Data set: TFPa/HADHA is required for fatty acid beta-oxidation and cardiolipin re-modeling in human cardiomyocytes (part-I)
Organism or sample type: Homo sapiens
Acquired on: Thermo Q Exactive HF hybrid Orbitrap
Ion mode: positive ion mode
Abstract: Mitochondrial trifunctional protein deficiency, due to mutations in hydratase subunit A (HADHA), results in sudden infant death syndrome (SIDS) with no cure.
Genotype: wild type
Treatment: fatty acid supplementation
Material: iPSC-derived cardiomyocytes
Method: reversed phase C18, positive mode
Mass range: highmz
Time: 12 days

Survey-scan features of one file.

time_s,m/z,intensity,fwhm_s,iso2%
199,1297.628,4.7e5,1,40
200,1344.580,1.0e8,2,-
200,1786.764,8.8e7,2,-
200,1769.730,1.4e7,2,69
200,1856.830,7.0e6,2,78
200,1814.781,5.0e6,3,80
200,1800.767,3.5e6,3,-
200,1870.845,1.6e6,3,80
200,1822.295,1.4e6,2,-
200,1780.245,1.4e6,2,-
200,1379.610,1.2e6,3,-
200,1815.287,9.6e5,3,22
200,1780.747,8.6e5,2,-
200,1828.800,7.2e5,3,-
200,1336.064,5.9e5,2,-
200,1842.817,5.2e5,3,73
200,1372.600,5.0e5,3,-
200,1824.781,4.7e5,3,-
200,1824.298,4.6e5,2,-
200,1366.097,3.9e5,3,15
201,1347.551,1.6e7,3,-
201,1791.718,1.2e7,3,62
201,1792.210,1.2e7,3,-
201,1358.587,4.5e6,3,-
201,1386.619,1.0e6,3,-
201,1349.530,4.4e6,3,-
201,1361.075,1.2e6,3,-
202,1297.629,5.4e5,2,-
233,1564.011,1.8e6,2,49
233,1585.992,1.3e6,2,68
233,1607.974,7.9e5,2,80
233,1542.029,3.8e5,2,43
250,1687.877,6.3e5,3,52
251,1666.898,7.0e5,3,25
252,1754.767,5.4e7,3,69
252,1737.740,3.0e7,2,71
252,1759.718,2.5e7,3,74
252,1782.794,1.4e7,3,72
252,1347.736,1.2e7,3,38
252,1824.843,8.9e6,3,76
252,1838.859,3.1e6,3,84
252,1810.827,8.3e5,3,69
252,1781.775,6.0e5,3,-
252,1796.802,5.9e5,3,71
252,1775.691,4.2e5,3,77
252,1641.898,2.8e6,2,57
252,1663.879,1.9e6,2,68
252,1658.924,6.0e5,2,54
252,1685.861,3.7e5,2,-
253,1546.058,2.3e6,2,44
253,1337.732,7.0e5,2,46
253,1563.085,5.1e5,2,-
254,1568.041,3.6e6,2,50
254,1590.022,1.7e6,2,59
254,1612.004,7.3e5,3,60
255,1676.023,4.6e5,3,64
255,1265.735,1.3e6,3,30
256,1654.041,1.0e6,3,54
256,1740.042,2.4e6,2,55
256,1718.061,1.7e6,2,57
256,1762.023,9.4e5,3,60
256,1784.005,5.6e5,3,-
260,1792.074,2.3e6,3,58
260,1743.061,8.8e5,2,37
260,1814.055,8.4e5,3,61
260,1720.076,6.1e5,2,56
260,1836.038,4.0e5,3,66
261,1770.092,1.8e6,2,59
261,1460.070,4.2e5,2,-
261,1615.081,3.7e5,2,40
261,1461.073,3.8e5,2,-
262,1249.740,1.5e7,3,27
262,1227.758,3.3e6,3,29
273,1587.123,4.1e5,2,51
274,1564.136,1.2e6,3,48
274,1203.737,9.5e5,3,30
274,1586.119,4.2e5,2,-
274,1251.757,5.2e5,3,29
275,1601.078,4.5e5,2,61
275,1579.095,7.2e5,2,50
275,1557.116,4.8e5,2,47
275,1572.072,3.8e5,2,-
276,1485.136,6.7e6,3,41
276,1500.097,4.7e6,2,51
276,1522.078,1.4e6,2,55
276,1507.120,1.0e6,2,-
276,1475.099,9.7e5,2,-
276,1538.114,6.6e5,3,31
276,1505.085,4.0e5,2,-
276,1478.115,2.7e6,3,41
276,1826.887,7.8e5,2,-
276,1489.074,7.1e5,5,71
276,1464.115,6.2e5,3,-
277,1433.104,5.0e6,4,44
277,1467.090,1.8e6,3,57
277,1535.156,1.4e6,3,56
277,1406.347,6.8e5,4,50
277,1454.612,5.7e5,4,-
277,1459.600,5.3e5,4,-
277,1808.895,4.1e5,4,-
